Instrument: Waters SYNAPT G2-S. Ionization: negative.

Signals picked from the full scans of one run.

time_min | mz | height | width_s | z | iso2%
9.95 | 625.187 | 2.9e2 | 19 | - | -
9.95 | 380.157 | 2.6e2 | 21 | - | -
9.95 | 487.201 | 2.4e2 | 10 | - | -
9.95 | 343.157 | 2.3e2 | 12 | - | -
9.95 | 368.220 | 2.1e2 | 22 | - | -
9.97 | 433.096 | 9.1e2 | 19 | 1 | -
9.97 | 469.181 | 8.3e2 | 5 | - | -
9.97 | 490.280 | 5.4e2 | 13 | - | -
9.97 | 433.279 | 4.4e2 | 6 | - | -
9.97 | 515.186 | 2.7e2 | 4 | - | -
9.97 | 338.759 | 2.4e2 | 16 | - | -
9.98 | 171.102 | 7.8e2 | 3 | - | -
9.98 | 395.245 | 6.4e2 | 9 | 1 | -
9.98 | 537.163 | 5.8e2 | 4 | - | -
9.98 | 333.203 | 5.7e2 | 11 | 1 | -
9.98 | 283.110 | 5.3e2 | 28 | - | -
9.98 | 291.162 | 2.3e2 | 22 | - | -
9.98 | 351.137 | 2.2e2 | 13 | - | -
10.00 | 455.186 | 6.3e2 | 21 | - | -
10.00 | 180.973 | 3.6e2 | 21 | - | -
10.00 | 324.192 | 3.2e2 | 22 | - | -
10.00 | 242.177 | 2.7e2 | 12 | - | -
10.00 | 777.443 | 2.1e2 | 29 | - | -
10.02 | 490.215 | 9.1e2 | 14 | 1 | -
10.02 | 522.152 | 3.4e2 | 10 | - | -
10.02 | 196.906 | 3.2e2 | 6 | - | -
10.02 | 378.191 | 2.3e2 | 6 | - | -
10.02 | 157.012 | 2.0e2 | 7 | - | -
10.03 | 281.622 | 8.5e2 | 30 | - | -
10.03 | 424.224 | 8.1e2 | 11 | - | -
10.03 | 557.199 | 5.8e2 | 12 | - | -
10.03 | 497.174 | 4.5e2 | 7 | - | -
10.03 | 287.610 | 3.6e2 | 15 | - | -
10.03 | 429.186 | 3.4e2 | 8 | - | -
10.03 | 506.204 | 3.2e2 | 15 | - | -
10.03 | 263.131 | 2.2e2 | 21 | - | -
10.03 | 337.184 | 1.9e2 | 9 | - | -
10.03 | 319.195 | 1.6e2 | 9 | - | -
10.05 | 176.896 | 5.9e2 | 13 | - | -
10.05 | 469.189 | 5.3e2 | 4 | - | -
